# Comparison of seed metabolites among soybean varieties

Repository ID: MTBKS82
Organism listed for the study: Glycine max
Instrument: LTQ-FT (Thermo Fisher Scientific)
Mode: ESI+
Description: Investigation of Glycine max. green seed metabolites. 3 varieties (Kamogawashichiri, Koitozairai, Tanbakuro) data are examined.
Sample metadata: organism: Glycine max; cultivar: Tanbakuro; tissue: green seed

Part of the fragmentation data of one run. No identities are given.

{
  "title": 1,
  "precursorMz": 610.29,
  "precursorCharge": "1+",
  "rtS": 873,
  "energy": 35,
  "ions": [[195.15, 148], [236.14, 85], [365.22, 132], [368.21, 102], [396.43, 100], [397.28, 999], [398.32, 246], [436.23, 140], [448.26, 1000], [449.29, 230], [450.38, 54], [577.29, 253], [578.38, 91], [592.29, 46]]
}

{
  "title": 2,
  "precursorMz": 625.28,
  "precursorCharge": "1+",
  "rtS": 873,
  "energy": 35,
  "ions": [[195.16, 31], [381.29, 97], [382.31, 44], [395.35, 126], [396.40, 31], [411.35, 52], [413.28, 543], [414.39, 119], [450.38, 35], [593.37, 78], [594.18, 27], [607.32, 1000], [608.39, 357], [609.26, 35]]
}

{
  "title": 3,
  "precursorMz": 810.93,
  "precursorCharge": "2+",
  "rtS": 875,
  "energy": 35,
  "ions": [[666.08, 152], [680.11, 571], [681.15, 120], [722.67, 132], [727.66, 60], [736.63, 1000], [737.61, 212], [788.18, 125], [793.68, 71], [1065.57, 81], [1164.61, 220], [1165.65, 104], [1221.72, 96], [1222.64, 68]]
}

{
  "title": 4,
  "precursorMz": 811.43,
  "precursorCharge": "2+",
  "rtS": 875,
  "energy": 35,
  "ions": [[665.77, 59], [666.52, 85], [680.10, 477], [681.12, 111], [722.72, 169], [727.53, 61], [736.65, 1000], [737.56, 174], [788.14, 141], [793.75, 59], [1065.55, 69], [1164.57, 162], [1165.60, 103], [1221.57, 75]]
}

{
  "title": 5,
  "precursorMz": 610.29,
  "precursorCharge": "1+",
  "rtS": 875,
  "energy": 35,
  "ions": [[195.06, 141], [236.25, 91], [365.22, 158], [366.30, 48], [368.20, 86], [395.39, 46], [396.41, 67], [397.28, 1000], [398.28, 286], [436.32, 104], [448.32, 989], [449.31, 283], [577.33, 316], [578.44, 55]]
}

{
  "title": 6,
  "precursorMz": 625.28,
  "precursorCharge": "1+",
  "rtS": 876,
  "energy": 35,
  "ions": [[195.20, 39], [349.13, 33], [381.36, 97], [382.29, 37], [395.28, 204], [396.40, 58], [411.20, 70], [413.23, 590], [414.28, 165], [448.34, 58], [593.32, 169], [607.35, 1000], [608.37, 280], [609.33, 37]]
}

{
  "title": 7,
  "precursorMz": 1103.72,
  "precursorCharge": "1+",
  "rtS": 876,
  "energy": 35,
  "ions": [[339.30, 58], [485.44, 147], [504.42, 71], [607.37, 67], [647.50, 283], [665.33, 1000], [666.35, 293], [667.40, 59], [892.42, 116], [1043.50, 248], [1044.57, 167], [1045.67, 82], [1083.59, 225], [1084.62, 146]]
}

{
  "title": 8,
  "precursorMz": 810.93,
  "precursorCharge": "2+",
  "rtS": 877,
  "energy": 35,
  "ions": [[665.85, 97], [666.50, 92], [679.79, 310], [680.44, 268], [681.05, 87], [722.67, 211], [727.89, 68], [736.65, 1000], [737.61, 202], [788.10, 169], [1065.55, 80], [1164.62, 193], [1165.61, 81], [1221.64, 98]]
}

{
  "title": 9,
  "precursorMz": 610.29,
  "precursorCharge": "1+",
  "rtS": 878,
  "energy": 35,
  "ions": [[195.05, 192], [236.22, 53], [365.35, 153], [366.25, 44], [368.28, 124], [397.17, 1000], [398.30, 265], [436.13, 139], [448.21, 962], [449.23, 221], [450.31, 52], [577.36, 251], [578.36, 90], [592.37, 53]]
}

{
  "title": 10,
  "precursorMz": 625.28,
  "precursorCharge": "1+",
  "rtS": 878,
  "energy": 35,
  "ions": [[195.24, 72], [353.27, 38], [363.43, 43], [381.40, 79], [395.27, 286], [396.15, 41], [411.32, 60], [413.26, 761], [414.41, 105], [448.26, 62], [593.45, 198], [594.40, 42], [607.35, 1000], [608.45, 434]]
}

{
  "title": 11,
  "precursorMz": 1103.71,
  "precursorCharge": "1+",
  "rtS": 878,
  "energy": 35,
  "ions": [[485.33, 100], [486.35, 142], [536.22, 72], [607.32, 74], [647.45, 231], [648.47, 70], [665.33, 1000], [666.40, 339], [892.58, 184], [893.45, 74], [1043.47, 420], [1044.52, 139], [1083.67, 214], [1084.63, 152]]
}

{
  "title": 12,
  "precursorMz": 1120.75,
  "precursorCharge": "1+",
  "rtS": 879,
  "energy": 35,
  "ions": [[367.32, 47], [608.25, 98], [647.52, 158], [648.30, 76], [665.38, 350], [666.38, 232], [892.82, 201], [893.64, 51], [894.79, 126], [1043.96, 223], [1044.66, 185], [1084.63, 252], [1101.26, 81], [1102.48, 1000]]
}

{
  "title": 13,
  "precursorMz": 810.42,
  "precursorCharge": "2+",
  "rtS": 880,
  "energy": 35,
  "ions": [[666.10, 172], [680.08, 697], [680.98, 144], [722.69, 203], [727.73, 66], [736.67, 1000], [737.44, 226], [787.89, 173], [788.58, 127], [793.57, 70], [1065.59, 120], [1164.56, 218], [1165.64, 126], [1221.64, 111]]
}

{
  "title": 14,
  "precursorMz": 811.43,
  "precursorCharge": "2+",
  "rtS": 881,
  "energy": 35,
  "ions": [[666.18, 308], [680.10, 989], [681.13, 186], [722.70, 314], [736.35, 984], [737.12, 1000], [737.89, 118], [788.27, 311], [793.37, 142], [1065.48, 141], [1164.56, 271], [1165.58, 194], [1221.62, 167], [1222.59, 96]]
}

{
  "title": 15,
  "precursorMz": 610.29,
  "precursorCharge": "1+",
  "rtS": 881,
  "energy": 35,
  "ions": [[195.10, 194], [236.08, 106], [365.23, 135], [368.30, 116], [396.26, 64], [397.32, 998], [398.29, 245], [434.22, 45], [436.28, 115], [448.25, 1000], [449.26, 243], [577.33, 238], [578.32, 104], [591.56, 51]]
}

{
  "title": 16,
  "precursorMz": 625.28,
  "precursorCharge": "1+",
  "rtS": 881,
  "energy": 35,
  "ions": [[324.34, 37], [381.28, 63], [382.25, 54], [395.29, 151], [396.33, 69], [411.28, 41], [413.35, 603], [414.40, 129], [415.30, 37], [593.38, 201], [594.28, 63], [607.31, 1000], [608.41, 320], [609.32, 78]]
}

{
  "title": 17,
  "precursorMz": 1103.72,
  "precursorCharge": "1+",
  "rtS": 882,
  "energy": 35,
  "ions": [[485.48, 160], [486.35, 90], [504.42, 92], [607.30, 76], [647.32, 167], [648.21, 93], [665.36, 1000], [666.43, 389], [667.48, 112], [892.31, 112], [1043.42, 235], [1044.42, 246], [1083.58, 127], [1084.63, 147]]
}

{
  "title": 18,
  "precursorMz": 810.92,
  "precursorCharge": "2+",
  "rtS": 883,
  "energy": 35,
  "ions": [[666.10, 159], [680.10, 588], [681.13, 135], [722.35, 61], [723.12, 113], [736.62, 1000], [737.57, 198], [788.13, 143], [793.39, 54], [1065.58, 80], [1164.61, 183], [1165.59, 124], [1221.64, 85], [1222.59, 49]]
}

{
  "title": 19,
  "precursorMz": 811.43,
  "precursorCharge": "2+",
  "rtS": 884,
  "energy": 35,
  "ions": [[666.13, 307], [680.12, 917], [681.12, 141], [722.31, 128], [722.98, 147], [727.70, 143], [736.40, 1000], [737.05, 891], [788.21, 277], [793.15, 125], [1065.55, 174], [1164.72, 217], [1165.65, 188], [1221.64, 121]]
}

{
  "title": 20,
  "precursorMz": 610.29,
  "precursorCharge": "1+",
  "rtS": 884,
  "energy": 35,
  "ions": [[195.11, 168], [224.19, 49], [236.32, 73], [365.31, 148], [366.30, 62], [368.27, 134], [396.65, 154], [397.34, 943], [398.31, 271], [436.26, 195], [448.29, 1000], [449.30, 273], [577.32, 271], [578.32, 113]]
}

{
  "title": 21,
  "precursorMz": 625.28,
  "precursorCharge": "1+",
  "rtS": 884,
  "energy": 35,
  "ions": [[190.17, 21], [363.17, 44], [381.40, 117], [395.33, 115], [396.36, 55], [411.26, 65], [413.23, 541], [414.29, 121], [448.33, 22], [450.31, 47], [593.34, 113], [594.43, 64], [607.36, 1000], [608.37, 339]]
}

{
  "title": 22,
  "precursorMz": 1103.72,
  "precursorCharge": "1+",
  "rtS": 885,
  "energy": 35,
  "ions": [[485.37, 121], [486.36, 99], [607.31, 125], [647.45, 175], [648.36, 74], [665.31, 1000], [666.30, 399], [667.30, 109], [834.41, 64], [892.52, 99], [1043.41, 339], [1044.56, 200], [1083.69, 188], [1084.64, 187]]
}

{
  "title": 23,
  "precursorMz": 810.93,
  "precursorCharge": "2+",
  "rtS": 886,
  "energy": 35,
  "ions": [[665.86, 142], [666.70, 96], [679.82, 294], [680.56, 384], [722.59, 141], [736.64, 1000], [737.55, 199], [788.04, 128], [793.26, 77], [1065.56, 92], [1164.59, 193], [1165.60, 100], [1221.68, 86], [1222.72, 65]]
}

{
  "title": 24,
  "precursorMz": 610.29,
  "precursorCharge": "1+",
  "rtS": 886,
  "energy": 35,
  "ions": [[195.17, 191], [236.33, 91], [365.17, 163], [366.21, 41], [368.26, 114], [397.24, 1000], [398.32, 228], [436.32, 109], [437.19, 39], [448.29, 982], [449.29, 229], [450.33, 33], [577.31, 251], [578.38, 64]]
}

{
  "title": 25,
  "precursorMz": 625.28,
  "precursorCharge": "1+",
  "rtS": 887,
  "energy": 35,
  "ions": [[195.22, 35], [324.32, 45], [381.33, 108], [382.31, 37], [395.31, 149], [396.31, 42], [411.27, 57], [412.63, 32], [413.25, 500], [414.19, 90], [593.42, 167], [594.29, 50], [607.36, 1000], [608.45, 261]]
}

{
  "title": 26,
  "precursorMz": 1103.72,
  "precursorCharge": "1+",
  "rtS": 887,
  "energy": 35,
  "ions": [[485.43, 115], [486.39, 142], [607.37, 94], [647.36, 210], [648.31, 102], [665.34, 1000], [666.37, 327], [667.42, 78], [891.66, 83], [892.49, 155], [1043.50, 344], [1044.61, 141], [1083.78, 176], [1084.79, 125]]
}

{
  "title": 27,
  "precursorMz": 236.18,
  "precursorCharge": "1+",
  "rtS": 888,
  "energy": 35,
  "ions": [[86.11, 1000], [87.12, 48]]
}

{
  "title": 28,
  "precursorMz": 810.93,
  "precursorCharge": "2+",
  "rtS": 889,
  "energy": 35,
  "ions": [[666.07, 329], [679.85, 721], [680.60, 486], [722.76, 255], [727.75, 114], [736.38, 961], [737.12, 1000], [738.01, 122], [788.17, 334], [793.17, 186], [1065.57, 142], [1164.59, 361], [1165.59, 188], [1221.65, 165]]
}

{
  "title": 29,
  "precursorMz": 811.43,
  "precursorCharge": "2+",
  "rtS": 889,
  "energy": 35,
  "ions": [[665.86, 75], [666.56, 81], [679.79, 296], [680.58, 321], [722.59, 150], [736.59, 1000], [737.65, 165], [788.15, 185], [793.14, 67], [1065.60, 99], [1164.56, 163], [1165.54, 115], [1221.65, 93], [1222.66, 73]]
}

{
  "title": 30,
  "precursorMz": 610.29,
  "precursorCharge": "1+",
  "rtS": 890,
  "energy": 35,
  "ions": [[195.09, 132], [236.14, 86], [365.26, 162], [366.33, 48], [368.35, 76], [397.27, 1000], [398.29, 272], [399.28, 44], [436.15, 176], [448.33, 861], [449.36, 162], [450.34, 52], [577.31, 194], [578.28, 113]]
}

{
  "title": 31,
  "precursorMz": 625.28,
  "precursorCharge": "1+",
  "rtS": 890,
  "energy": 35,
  "ions": [[363.46, 43], [381.19, 75], [395.43, 123], [396.26, 36], [411.33, 49], [413.33, 565], [414.36, 103], [415.38, 39], [591.68, 31], [593.23, 112], [594.18, 54], [607.27, 1000], [608.39, 293], [609.40, 33]]
}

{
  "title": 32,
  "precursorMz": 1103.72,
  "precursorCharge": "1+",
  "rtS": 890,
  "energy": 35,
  "ions": [[339.18, 100], [485.28, 92], [486.36, 94], [607.34, 116], [647.32, 265], [648.46, 106], [665.36, 1000], [666.32, 351], [891.49, 80], [892.51, 197], [1043.43, 355], [1044.48, 208], [1083.56, 198], [1084.57, 152]]
}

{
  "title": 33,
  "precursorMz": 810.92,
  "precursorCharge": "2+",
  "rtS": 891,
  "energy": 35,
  "ions": [[665.85, 75], [666.58, 89], [679.87, 397], [680.61, 348], [722.61, 174], [736.61, 1000], [737.59, 205], [788.23, 167], [793.36, 72], [1065.59, 105], [1164.61, 212], [1165.59, 100], [1221.65, 94], [1222.64, 66]]
}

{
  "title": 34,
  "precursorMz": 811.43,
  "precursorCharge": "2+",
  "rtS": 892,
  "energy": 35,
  "ions": [[665.88, 89], [666.52, 58], [679.87, 310], [680.55, 279], [722.34, 83], [723.05, 90], [736.60, 1000], [737.57, 176], [788.17, 133], [788.90, 56], [1065.49, 77], [1164.59, 175], [1165.53, 92], [1221.70, 62]]
}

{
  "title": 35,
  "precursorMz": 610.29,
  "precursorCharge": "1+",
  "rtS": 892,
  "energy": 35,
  "ions": [[195.10, 122], [236.27, 66], [365.15, 114], [368.18, 124], [395.26, 37], [397.24, 1000], [398.33, 194], [436.22, 122], [448.28, 910], [449.25, 230], [450.25, 46], [463.28, 48], [577.36, 215], [578.33, 60]]
}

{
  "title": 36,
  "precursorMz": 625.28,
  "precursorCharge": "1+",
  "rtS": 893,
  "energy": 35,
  "ions": [[195.15, 53], [292.09, 25], [381.27, 114], [395.34, 146], [396.31, 54], [411.26, 115], [413.21, 604], [414.26, 173], [448.33, 30], [449.58, 29], [593.31, 180], [594.45, 55], [607.29, 1000], [608.32, 407]]
}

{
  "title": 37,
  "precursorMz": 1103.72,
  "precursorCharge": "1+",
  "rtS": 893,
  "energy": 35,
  "ions": [[485.45, 169], [486.40, 199], [607.41, 118], [647.43, 278], [648.57, 95], [665.33, 1000], [666.34, 501], [667.45, 125], [892.35, 152], [893.50, 107], [1043.38, 325], [1044.49, 219], [1083.62, 233], [1084.68, 179]]
}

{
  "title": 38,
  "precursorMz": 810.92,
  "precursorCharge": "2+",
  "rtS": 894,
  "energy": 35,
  "ions": [[666.17, 191], [680.09, 454], [681.01, 135], [722.68, 140], [736.65, 1000], [737.58, 174], [787.94, 96], [788.70, 89], [793.74, 55], [1065.59, 73], [1164.54, 160], [1165.56, 112], [1221.63, 112], [1222.64, 52]]
}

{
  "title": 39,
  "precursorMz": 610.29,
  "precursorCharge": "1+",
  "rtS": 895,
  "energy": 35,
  "ions": [[195.11, 163], [236.25, 59], [365.29, 124], [366.32, 58], [368.35, 105], [396.54, 96], [397.31, 897], [398.29, 221], [436.13, 129], [448.27, 1000], [449.30, 241], [463.16, 52], [577.30, 216], [578.35, 95]]
}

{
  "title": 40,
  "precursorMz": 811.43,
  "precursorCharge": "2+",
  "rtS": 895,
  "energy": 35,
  "ions": [[666.16, 162], [680.14, 623], [681.15, 148], [722.69, 141], [727.92, 64], [736.61, 1000], [737.47, 194], [788.23, 169], [793.33, 107], [1065.56, 78], [1066.59, 56], [1164.60, 231], [1165.66, 100], [1221.57, 98]]
}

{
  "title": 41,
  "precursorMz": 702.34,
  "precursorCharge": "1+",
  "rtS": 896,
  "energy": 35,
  "ions": [[226.20, 59], [258.16, 27], [259.08, 19], [276.28, 24], [355.19, 17], [356.24, 55], [373.29, 1000], [374.25, 152], [474.29, 135], [475.24, 28], [555.21, 42], [587.37, 15], [684.35, 103], [685.32, 43]]
}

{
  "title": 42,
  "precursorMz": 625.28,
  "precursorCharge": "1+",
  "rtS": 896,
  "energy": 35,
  "ions": [[195.07, 85], [363.31, 44], [381.34, 130], [382.33, 40], [395.31, 189], [396.39, 49], [411.32, 43], [413.26, 556], [414.28, 135], [593.28, 165], [605.89, 37], [607.30, 1000], [608.42, 385], [609.47, 61]]
}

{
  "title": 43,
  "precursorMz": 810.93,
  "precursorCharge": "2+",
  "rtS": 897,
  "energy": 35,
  "ions": [[666.18, 242], [680.06, 589], [681.08, 134], [722.66, 141], [728.01, 90], [736.67, 1000], [737.53, 195], [788.10, 170], [793.55, 88], [1065.52, 131], [1164.59, 214], [1165.60, 127], [1221.55, 107], [1222.70, 71]]
}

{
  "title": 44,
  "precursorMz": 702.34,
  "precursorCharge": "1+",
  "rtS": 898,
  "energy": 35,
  "ions": [[226.12, 89], [258.22, 40], [259.32, 16], [355.17, 14], [356.23, 45], [373.22, 1000], [374.35, 123], [456.24, 11], [474.29, 130], [475.34, 25], [555.23, 19], [684.33, 85], [685.38, 47]]
}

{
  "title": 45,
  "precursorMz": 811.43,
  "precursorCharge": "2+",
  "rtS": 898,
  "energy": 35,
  "ions": [[665.87, 75], [666.53, 102], [680.10, 602], [681.09, 115], [723.10, 134], [736.62, 1000], [737.48, 141], [788.10, 148], [793.30, 59], [794.10, 59], [1065.57, 88], [1164.60, 187], [1165.61, 111], [1221.67, 66]]
}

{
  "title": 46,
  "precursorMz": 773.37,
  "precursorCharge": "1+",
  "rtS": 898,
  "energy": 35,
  "ions": [[226.12, 37], [258.18, 27], [356.19, 62], [373.26, 1000], [374.29, 113], [401.20, 20], [474.32, 81], [475.42, 14], [587.30, 18], [608.33, 29], [626.24, 56], [627.39, 26], [755.32, 76], [756.38, 53]]
}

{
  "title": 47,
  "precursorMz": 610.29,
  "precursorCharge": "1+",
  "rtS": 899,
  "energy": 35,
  "ions": [[195.14, 177], [236.21, 88], [365.17, 120], [368.29, 104], [369.26, 40], [396.36, 47], [397.32, 1000], [398.33, 252], [399.39, 36], [436.28, 116], [448.31, 916], [449.39, 238], [577.31, 261], [578.29, 89]]
}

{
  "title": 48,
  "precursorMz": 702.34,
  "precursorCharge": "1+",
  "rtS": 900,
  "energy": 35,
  "ions": [[226.14, 93], [258.25, 35], [259.20, 20], [276.25, 23], [355.28, 14], [356.21, 49], [373.22, 1000], [374.27, 127], [474.26, 147], [475.26, 27], [555.22, 28], [666.46, 12], [684.30, 106], [685.32, 45]]
}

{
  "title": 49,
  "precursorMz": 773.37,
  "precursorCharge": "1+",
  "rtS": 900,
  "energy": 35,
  "ions": [[226.15, 40], [258.12, 31], [259.05, 18], [356.33, 54], [373.22, 1000], [374.32, 145], [401.33, 18], [474.25, 94], [475.30, 16], [587.33, 22], [626.36, 73], [627.39, 16], [755.36, 75], [756.30, 52]]
}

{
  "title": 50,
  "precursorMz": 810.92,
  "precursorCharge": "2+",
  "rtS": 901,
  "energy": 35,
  "ions": [[665.99, 266], [679.85, 511], [680.61, 444], [722.71, 172], [723.41, 121], [727.78, 160], [736.41, 857], [737.12, 1000], [788.27, 251], [793.26, 216], [994.49, 115], [1065.55, 122], [1164.64, 320], [1165.60, 225]]
}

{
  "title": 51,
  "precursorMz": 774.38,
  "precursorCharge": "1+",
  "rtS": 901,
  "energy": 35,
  "ions": [[226.15, 44], [258.16, 32], [259.21, 20], [356.25, 47], [373.19, 1000], [374.22, 151], [375.27, 27], [474.32, 79], [475.37, 24], [587.28, 19], [609.41, 16], [626.22, 76], [755.38, 57], [756.32, 32]]
}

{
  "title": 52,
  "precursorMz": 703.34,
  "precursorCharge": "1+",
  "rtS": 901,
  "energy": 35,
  "ions": [[226.16, 74], [258.34, 24], [259.21, 14], [355.43, 14], [356.29, 44], [373.20, 1000], [374.24, 163], [375.33, 13], [474.26, 120], [475.24, 31], [555.19, 31], [684.36, 139], [685.40, 51]]
}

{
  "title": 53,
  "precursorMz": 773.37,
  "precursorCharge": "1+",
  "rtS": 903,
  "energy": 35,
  "ions": [[226.20, 56], [258.20, 44], [259.17, 17], [276.27, 15], [356.28, 53], [373.19, 1000], [374.29, 126], [474.31, 78], [587.33, 19], [626.34, 76], [627.32, 17], [738.58, 19], [755.38, 76], [756.46, 34]]
}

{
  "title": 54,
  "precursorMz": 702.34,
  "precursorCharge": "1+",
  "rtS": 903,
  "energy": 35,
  "ions": [[226.19, 92], [241.02, 14], [258.24, 35], [259.22, 16], [276.27, 14], [355.36, 10], [356.29, 54], [373.21, 1000], [374.32, 137], [474.20, 142], [475.32, 28], [555.35, 20], [684.30, 107], [685.29, 52]]
}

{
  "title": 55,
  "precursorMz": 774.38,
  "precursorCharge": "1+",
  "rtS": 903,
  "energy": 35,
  "ions": [[226.11, 46], [258.26, 30], [276.13, 14], [356.16, 40], [373.27, 1000], [374.36, 146], [375.29, 24], [474.27, 76], [475.35, 19], [587.27, 15], [626.26, 86], [627.37, 17], [755.34, 94], [756.35, 29]]
}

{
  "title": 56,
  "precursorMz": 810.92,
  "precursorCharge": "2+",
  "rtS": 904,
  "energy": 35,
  "ions": [[666.25, 196], [680.14, 549], [681.06, 122], [722.71, 175], [736.07, 105], [736.68, 1000], [737.58, 190], [788.15, 187], [793.25, 85], [1065.54, 104], [1164.65, 204], [1165.62, 103], [1221.64, 117], [1222.65, 71]]
}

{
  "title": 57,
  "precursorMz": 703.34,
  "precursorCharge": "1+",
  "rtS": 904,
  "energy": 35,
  "ions": [[226.22, 75], [227.24, 13], [258.22, 33], [276.29, 21], [355.25, 17], [356.30, 92], [373.20, 1000], [374.30, 163], [375.27, 25], [474.26, 156], [475.27, 37], [555.41, 25], [684.40, 113], [685.43, 47]]
}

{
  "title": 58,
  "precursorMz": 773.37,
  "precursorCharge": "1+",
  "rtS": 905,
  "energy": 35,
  "ions": [[226.24, 52], [258.17, 37], [259.23, 15], [355.26, 17], [356.23, 59], [373.28, 1000], [374.28, 128], [474.30, 82], [587.30, 16], [608.43, 18], [626.25, 60], [627.35, 22], [755.37, 75], [756.34, 55]]
}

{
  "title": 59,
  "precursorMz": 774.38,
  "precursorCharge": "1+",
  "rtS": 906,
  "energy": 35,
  "ions": [[226.20, 60], [258.25, 35], [259.16, 26], [356.24, 63], [373.27, 1000], [374.25, 145], [375.28, 20], [401.32, 18], [474.28, 67], [475.35, 19], [626.22, 72], [627.36, 23], [755.34, 70], [756.36, 23]]
}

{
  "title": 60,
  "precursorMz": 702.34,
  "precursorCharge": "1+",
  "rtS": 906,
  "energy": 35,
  "ions": [[226.10, 67], [258.13, 32], [259.12, 20], [356.21, 61], [373.26, 1000], [374.29, 183], [433.30, 16], [474.29, 161], [475.20, 13], [538.31, 18], [555.42, 13], [613.03, 50], [684.52, 110], [685.45, 39]]
}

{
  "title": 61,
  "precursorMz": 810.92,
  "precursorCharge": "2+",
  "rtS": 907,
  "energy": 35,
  "ions": [[666.08, 414], [680.13, 1000], [680.88, 236], [722.56, 161], [727.87, 102], [736.33, 989], [737.06, 970], [788.13, 295], [789.25, 107], [793.35, 142], [1065.51, 165], [1164.62, 328], [1165.60, 154], [1221.64, 160]]
}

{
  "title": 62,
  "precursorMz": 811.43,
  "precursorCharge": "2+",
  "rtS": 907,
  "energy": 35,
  "ions": [[666.07, 159], [680.09, 527], [681.08, 166], [722.58, 169], [736.67, 1000], [737.57, 191], [788.40, 176], [793.63, 82], [1065.60, 105], [1066.59, 54], [1164.57, 178], [1165.58, 121], [1166.57, 55], [1221.66, 58]]
}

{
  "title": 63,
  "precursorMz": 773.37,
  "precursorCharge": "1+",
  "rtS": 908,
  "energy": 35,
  "ions": [[226.14, 58], [241.19, 14], [258.24, 55], [276.04, 15], [356.31, 75], [373.23, 1000], [374.29, 192], [474.38, 77], [475.29, 16], [498.33, 19], [626.31, 75], [707.92, 15], [755.42, 89], [756.36, 45]]
}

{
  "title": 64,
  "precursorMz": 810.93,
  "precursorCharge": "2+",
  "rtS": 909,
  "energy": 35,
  "ions": [[666.15, 319], [680.12, 1000], [681.07, 218], [722.75, 226], [728.16, 82], [736.35, 896], [737.11, 996], [788.15, 216], [793.80, 152], [1065.60, 165], [1164.60, 335], [1165.49, 172], [1221.72, 116], [1222.75, 119]]
}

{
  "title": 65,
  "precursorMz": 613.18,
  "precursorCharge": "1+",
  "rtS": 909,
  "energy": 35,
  "ions": [[271.14, 78], [273.18, 182], [289.17, 1000], [290.10, 138], [331.27, 73], [397.29, 130], [398.34, 138], [399.28, 268], [433.11, 111], [448.28, 70], [449.21, 183], [450.38, 489], [451.16, 320], [579.29, 126]]
}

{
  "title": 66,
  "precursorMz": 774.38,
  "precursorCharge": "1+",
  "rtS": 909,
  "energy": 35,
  "ions": [[226.23, 65], [258.25, 35], [356.12, 82], [373.22, 1000], [374.30, 175], [375.37, 22], [474.32, 72], [587.32, 26], [608.34, 33], [609.28, 26], [626.44, 95], [738.26, 45], [755.40, 66], [756.46, 73]]
}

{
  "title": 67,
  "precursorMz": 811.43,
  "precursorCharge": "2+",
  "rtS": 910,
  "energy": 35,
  "ions": [[666.15, 141], [680.09, 547], [680.98, 117], [722.61, 150], [727.67, 58], [736.61, 1000], [737.64, 185], [788.12, 204], [994.56, 68], [1065.53, 96], [1066.60, 48], [1164.64, 208], [1165.59, 93], [1221.71, 86]]
}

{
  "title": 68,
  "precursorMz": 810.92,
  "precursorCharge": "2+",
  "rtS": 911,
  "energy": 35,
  "ions": [[666.07, 357], [680.07, 1000], [681.05, 229], [722.45, 146], [723.24, 197], [736.40, 875], [737.08, 900], [787.80, 141], [788.56, 184], [793.13, 140], [1065.54, 142], [1164.64, 334], [1165.52, 216], [1221.63, 138]]
}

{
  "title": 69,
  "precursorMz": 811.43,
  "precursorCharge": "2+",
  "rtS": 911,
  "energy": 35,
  "ions": [[665.83, 80], [666.60, 121], [679.84, 320], [680.64, 302], [722.70, 143], [727.60, 64], [736.63, 1000], [737.57, 240], [788.15, 161], [1065.54, 78], [1164.57, 172], [1165.58, 131], [1221.65, 73], [1222.60, 76]]
}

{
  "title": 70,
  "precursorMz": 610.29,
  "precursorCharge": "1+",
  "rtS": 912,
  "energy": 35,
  "ions": [[195.07, 177], [236.22, 46], [365.20, 113], [366.31, 40], [368.30, 112], [395.24, 47], [397.18, 990], [398.36, 281], [399.41, 55], [436.18, 122], [448.26, 1000], [449.32, 196], [577.37, 260], [578.38, 100]]
}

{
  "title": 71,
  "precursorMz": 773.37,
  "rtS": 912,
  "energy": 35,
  "ions": [[226.41, 107], [258.19, 68], [356.35, 106], [373.28, 1000], [374.43, 121], [472.20, 41], [474.22, 115], [475.43, 41], [542.28, 57], [573.69, 34], [626.39, 94], [734.50, 47], [755.52, 115], [757.36, 37]]
}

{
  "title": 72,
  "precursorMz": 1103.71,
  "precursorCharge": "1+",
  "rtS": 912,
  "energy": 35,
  "ions": [[485.31, 97], [486.30, 109], [607.41, 99], [647.31, 156], [648.34, 83], [665.36, 1000], [666.35, 332], [667.33, 107], [892.36, 137], [893.54, 81], [1043.45, 323], [1044.42, 174], [1083.65, 154], [1084.69, 98]]
}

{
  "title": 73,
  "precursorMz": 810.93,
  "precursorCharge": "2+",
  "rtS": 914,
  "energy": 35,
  "ions": [[666.10, 169], [679.86, 408], [680.57, 338], [722.67, 128], [736.69, 1000], [737.56, 175], [788.09, 186], [793.26, 69], [1065.51, 101], [1066.45, 68], [1164.56, 194], [1165.58, 122], [1221.61, 72], [1222.72, 68]]
}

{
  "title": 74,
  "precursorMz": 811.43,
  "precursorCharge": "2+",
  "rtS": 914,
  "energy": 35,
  "ions": [[666.17, 122], [679.88, 318], [680.59, 308], [722.60, 151], [723.65, 69], [727.65, 69], [736.67, 1000], [737.67, 152], [788.14, 204], [793.63, 60], [1065.55, 75], [1164.56, 159], [1165.56, 102], [1221.58, 54]]
}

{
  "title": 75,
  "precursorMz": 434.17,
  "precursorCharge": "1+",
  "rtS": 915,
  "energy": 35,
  "ions": [[128.06, 1000], [129.13, 66], [213.08, 16], [247.20, 47], [284.12, 40], [285.08, 11], [302.23, 56], [368.94, 62], [397.04, 117], [398.09, 15], [411.90, 18], [415.14, 199], [416.08, 55], [417.29, 22]]
}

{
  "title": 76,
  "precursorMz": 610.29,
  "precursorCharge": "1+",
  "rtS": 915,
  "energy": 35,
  "ions": [[195.13, 131], [236.31, 88], [365.32, 102], [366.26, 45], [368.23, 107], [396.66, 148], [397.27, 890], [398.31, 254], [435.80, 44], [436.42, 93], [448.21, 1000], [449.24, 226], [577.37, 233], [578.33, 82]]
}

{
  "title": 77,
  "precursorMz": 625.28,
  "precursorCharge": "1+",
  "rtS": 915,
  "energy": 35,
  "ions": [[195.21, 37], [363.31, 31], [381.29, 71], [395.34, 220], [396.26, 36], [411.35, 58], [412.56, 60], [413.35, 632], [414.27, 142], [593.40, 127], [594.33, 39], [607.33, 1000], [608.40, 441], [609.41, 39]]
}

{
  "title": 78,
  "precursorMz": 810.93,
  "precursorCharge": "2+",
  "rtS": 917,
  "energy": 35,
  "ions": [[666.15, 345], [680.07, 977], [680.99, 198], [722.44, 125], [723.11, 228], [736.37, 866], [737.10, 1000], [788.01, 243], [788.80, 106], [793.62, 140], [1065.54, 161], [1164.65, 308], [1165.63, 194], [1221.70, 133]]
}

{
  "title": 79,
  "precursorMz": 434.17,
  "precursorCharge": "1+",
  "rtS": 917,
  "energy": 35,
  "ions": [[128.09, 1000], [129.11, 65], [247.01, 44], [284.27, 48], [302.05, 29], [369.14, 57], [370.20, 15], [397.07, 65], [398.17, 17], [415.15, 138], [416.29, 22]]
}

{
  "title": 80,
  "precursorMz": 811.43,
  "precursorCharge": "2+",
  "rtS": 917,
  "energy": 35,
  "ions": [[665.85, 63], [666.58, 98], [679.81, 234], [680.41, 247], [681.13, 107], [722.71, 152], [736.66, 1000], [737.58, 159], [788.21, 188], [1065.58, 83], [1164.61, 156], [1165.61, 73], [1221.62, 67], [1222.63, 59]]
}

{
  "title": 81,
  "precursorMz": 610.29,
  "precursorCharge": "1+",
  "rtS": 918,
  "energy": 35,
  "ions": [[195.20, 188], [236.34, 68], [365.26, 115], [368.32, 90], [395.29, 57], [397.22, 1000], [398.35, 229], [436.28, 107], [448.36, 957], [449.32, 195], [450.24, 44], [577.30, 249], [578.54, 101], [592.26, 50]]
}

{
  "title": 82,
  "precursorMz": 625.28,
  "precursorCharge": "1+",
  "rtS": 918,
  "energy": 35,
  "ions": [[195.27, 21], [354.25, 40], [364.14, 23], [381.22, 104], [382.25, 22], [395.33, 149], [396.30, 52], [411.31, 53], [413.24, 526], [414.28, 167], [593.30, 192], [594.35, 46], [607.32, 1000], [608.42, 267]]
}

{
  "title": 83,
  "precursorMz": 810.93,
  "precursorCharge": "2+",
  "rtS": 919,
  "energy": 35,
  "ions": [[665.88, 91], [666.56, 101], [680.08, 621], [680.98, 151], [722.65, 167], [736.62, 1000], [737.54, 175], [788.16, 187], [793.26, 84], [1065.52, 84], [1164.62, 242], [1165.64, 126], [1221.67, 89], [1222.60, 66]]
}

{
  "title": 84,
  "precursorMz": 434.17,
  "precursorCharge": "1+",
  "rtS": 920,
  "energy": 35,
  "ions": [[128.17, 1000], [129.18, 68], [272.32, 19], [284.15, 16], [369.00, 12], [397.03, 36], [415.10, 65], [416.31, 17]]
}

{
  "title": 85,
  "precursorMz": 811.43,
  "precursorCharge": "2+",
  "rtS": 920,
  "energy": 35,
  "ions": [[665.87, 79], [666.65, 110], [680.10, 544], [681.12, 98], [722.43, 61], [723.23, 92], [736.63, 1000], [737.63, 257], [788.20, 144], [793.10, 66], [1065.51, 86], [1164.61, 169], [1165.62, 94], [1221.57, 98]]
}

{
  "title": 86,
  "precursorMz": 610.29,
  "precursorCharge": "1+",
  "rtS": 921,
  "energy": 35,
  "ions": [[195.19, 130], [236.21, 73], [365.32, 107], [366.25, 51], [368.22, 98], [397.19, 1000], [398.27, 248], [399.35, 44], [436.26, 116], [448.27, 940], [449.30, 243], [450.31, 41], [577.32, 182], [578.33, 85]]
}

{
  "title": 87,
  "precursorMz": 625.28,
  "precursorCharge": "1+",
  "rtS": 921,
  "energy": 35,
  "ions": [[195.19, 48], [381.34, 106], [382.42, 26], [395.34, 182], [396.29, 26], [411.32, 56], [413.24, 649], [414.38, 122], [591.33, 28], [593.28, 142], [594.20, 53], [607.29, 1000], [608.31, 387], [609.47, 29]]
}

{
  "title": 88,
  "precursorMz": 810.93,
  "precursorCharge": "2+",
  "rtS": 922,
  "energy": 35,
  "ions": [[666.09, 215], [679.84, 535], [680.59, 487], [722.64, 234], [736.39, 839], [737.27, 1000], [788.00, 143], [788.68, 148], [793.78, 152], [1065.58, 120], [1164.52, 273], [1165.60, 146], [1221.62, 142], [1222.61, 72]]
}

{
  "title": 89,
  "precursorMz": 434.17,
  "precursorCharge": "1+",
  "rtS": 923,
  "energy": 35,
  "ions": [[128.08, 1000], [129.11, 80], [234.54, 17], [271.70, 23], [301.88, 43], [303.01, 25], [369.01, 22], [389.27, 21], [397.03, 33], [411.97, 35], [414.68, 27], [415.31, 66], [416.37, 49], [417.10, 22]]
}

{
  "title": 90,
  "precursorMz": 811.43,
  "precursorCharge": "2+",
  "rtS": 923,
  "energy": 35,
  "ions": [[665.81, 76], [666.53, 101], [679.84, 276], [680.53, 426], [681.58, 63], [722.69, 155], [736.62, 1000], [737.58, 234], [787.93, 161], [788.73, 110], [793.18, 70], [1065.48, 82], [1164.54, 178], [1165.57, 156]]
}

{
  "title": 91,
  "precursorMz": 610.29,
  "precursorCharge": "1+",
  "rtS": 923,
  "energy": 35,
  "ions": [[195.22, 154], [236.16, 73], [365.37, 126], [366.35, 51], [368.24, 90], [395.38, 36], [397.24, 1000], [398.27, 216], [436.13, 130], [448.32, 951], [449.29, 225], [450.35, 32], [577.30, 198], [578.37, 97]]
}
